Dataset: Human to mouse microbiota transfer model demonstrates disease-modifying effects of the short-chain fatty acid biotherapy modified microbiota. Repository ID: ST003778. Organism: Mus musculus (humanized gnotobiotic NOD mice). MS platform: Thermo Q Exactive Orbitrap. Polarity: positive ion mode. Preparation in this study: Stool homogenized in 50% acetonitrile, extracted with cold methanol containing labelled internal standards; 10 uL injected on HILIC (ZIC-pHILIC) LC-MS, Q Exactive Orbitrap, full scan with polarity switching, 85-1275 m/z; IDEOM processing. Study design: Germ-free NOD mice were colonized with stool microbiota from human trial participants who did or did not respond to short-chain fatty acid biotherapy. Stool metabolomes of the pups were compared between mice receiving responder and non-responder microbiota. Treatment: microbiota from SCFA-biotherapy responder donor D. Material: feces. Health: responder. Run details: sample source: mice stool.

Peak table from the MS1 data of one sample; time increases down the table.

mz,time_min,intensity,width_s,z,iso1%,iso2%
286.0328,17.87,1.5e6,11,-,-,-
148.1111,17.88,3.9e6,16,-,-,-
743.9799,17.88,2.1e6,12,-,-,-
237.1602,17.88,1.8e6,31,-,-,-
263.0876,17.88,1.1e6,16,-,-,-
270.0587,17.90,2.2e6,13,-,-,-
826.3090,17.90,1.9e6,8,-,-,-
295.2019,17.90,1.2e6,26,-,-,-
456.2206,17.91,5.2e6,21,1,25,10
249.1448,17.91,2.4e6,15,-,-,-
826.5325,17.91,1.7e6,12,-,-,-
264.6302,17.91,1.2e6,16,2,47,-
148.1530,17.93,3.8e6,20,-,-,-
744.0807,17.93,2.1e6,6,-,-,-
416.2028,17.93,1.9e6,16,1,37,-
233.1250,17.93,1.7e6,16,-,-,-
148.1832,17.94,1.4e6,15,-,-,-
481.2146,17.96,4.9e6,30,-,-,-
148.1238,17.96,4.7e6,20,-,-,-
348.1921,17.96,2.7e6,33,1,30,-
351.1764,17.96,2.4e6,40,-,-,-
148.1432,17.97,4.3e6,23,-,-,-
743.8803,17.97,2.6e6,6,-,-,-
116.1071,17.97,2.5e6,24,-,-,-
743.7814,17.97,2.2e6,13,-,-,-
276.1557,17.97,1.4e6,14,-,-,-
148.1458,17.99,5.6e6,21,-,-,-
676.2540,17.99,1.9e6,10,-,-,-
676.4375,18.00,1.6e6,12,-,-,-
743.6788,18.00,1.5e6,13,-,-,-
200.1288,18.00,1.3e6,28,-,-,-
482.2179,18.00,1.2e6,26,-,-,-
294.1816,18.02,5.5e6,28,1,22,-
826.6429,18.02,1.2e6,13,-,-,-
290.1462,18.04,3.1e6,13,-,-,-
302.1352,18.04,1.1e6,14,-,-,-
149.1310,18.05,3.1e6,22,-,-,-
254.1502,18.05,2.9e6,27,-,-,-
264.0718,18.05,2.9e6,20,-,-,-
381.1870,18.05,1.2e6,18,-,-,-
676.3466,18.05,1.2e6,22,-,-,-
116.0821,18.07,2.4e6,53,-,-,-
147.1130,18.07,2.0e6,25,-,-,-
475.3261,18.07,1.4e6,68,-,-,-
97.9914,18.08,3.2e6,30,-,-,-
349.1752,18.08,1.1e6,28,-,-,-
744.1795,18.10,1.3e6,11,-,-,-
191.1031,18.11,4.3e6,13,-,-,-
376.1837,18.11,1.3e6,23,-,-,-
220.1548,18.13,4.0e6,25,-,-,-
148.1570,18.13,3.4e6,12,-,-,-
224.1133,18.14,3.9e6,39,-,-,-
234.0775,18.14,1.8e6,47,-,-,-
307.1772,18.14,1.6e6,76,-,-,-
324.6793,18.16,2.2e6,30,2,62,-
323.1971,18.16,1.7e6,23,-,-,-
275.1357,18.16,1.4e6,15,-,-,-
676.6191,18.16,1.2e6,10,-,-,-
164.0921,18.19,1.2e6,33,-,-,-
826.4208,18.21,1.6e6,18,-,-,-
148.1138,18.22,2.6e6,7,-,-,-
383.1233,18.22,1.4e6,15,-,-,-
743.7796,18.25,1.4e6,9,2,49,-
190.1079,18.30,1.1e6,62,-,-,-
290.1720,18.31,2.4e6,29,-,-,-
362.1673,18.36,1.3e6,19,-,-,-
425.2141,18.38,1.4e6,21,-,-,-
359.1545,18.38,1.3e6,18,-,-,-
238.1554,18.39,3.5e6,68,-,-,-
188.1161,18.41,2.5e6,15,-,-,-
211.1447,18.44,1.8e6,83,-,-,-
267.1568,18.44,1.3e6,18,-,-,-
334.1767,18.45,2.4e6,28,-,-,-
289.1549,18.50,1.3e6,47,-,-,-
330.1820,18.58,2.1e6,36,-,-,-
248.1694,18.64,1.6e6,23,-,-,-
375.2127,18.65,4.8e6,54,-,-,-
360.1046,18.67,1.6e6,18,1,12,-
125.0905,18.68,2.2e6,33,-,-,-
234.0614,18.68,1.4e6,12,-,-,-
199.1196,18.68,1.4e6,22,-,-,-
300.6409,18.68,1.1e6,23,-,-,-
304.1659,18.72,1.4e6,97,-,-,-
288.0937,18.73,5.4e6,142,-,-,-
178.1442,18.73,1.2e6,26,-,-,-
307.0777,18.75,1.4e6,12,-,-,-
316.1367,18.75,1.3e6,17,-,-,-
276.1961,18.75,1.3e6,122,-,-,-
106.0864,18.75,1.2e6,32,-,-,-
279.1707,18.82,1.5e6,27,-,-,-
143.1182,18.84,4.7e6,29,1,9,-
335.1575,18.85,1.3e6,27,-,-,-
278.1869,18.87,1.2e6,51,-,-,-
355.2231,18.90,2.7e6,30,1,24,-
126.0916,18.90,2.5e6,30,-,-,-
320.1823,18.90,2.1e6,14,-,-,-
116.0708,18.91,2.5e6,40,-,-,-
267.1909,18.96,1.1e6,37,-,-,-
293.1712,18.99,3.8e6,31,-,-,-
273.1272,19.01,1.3e6,29,-,-,-
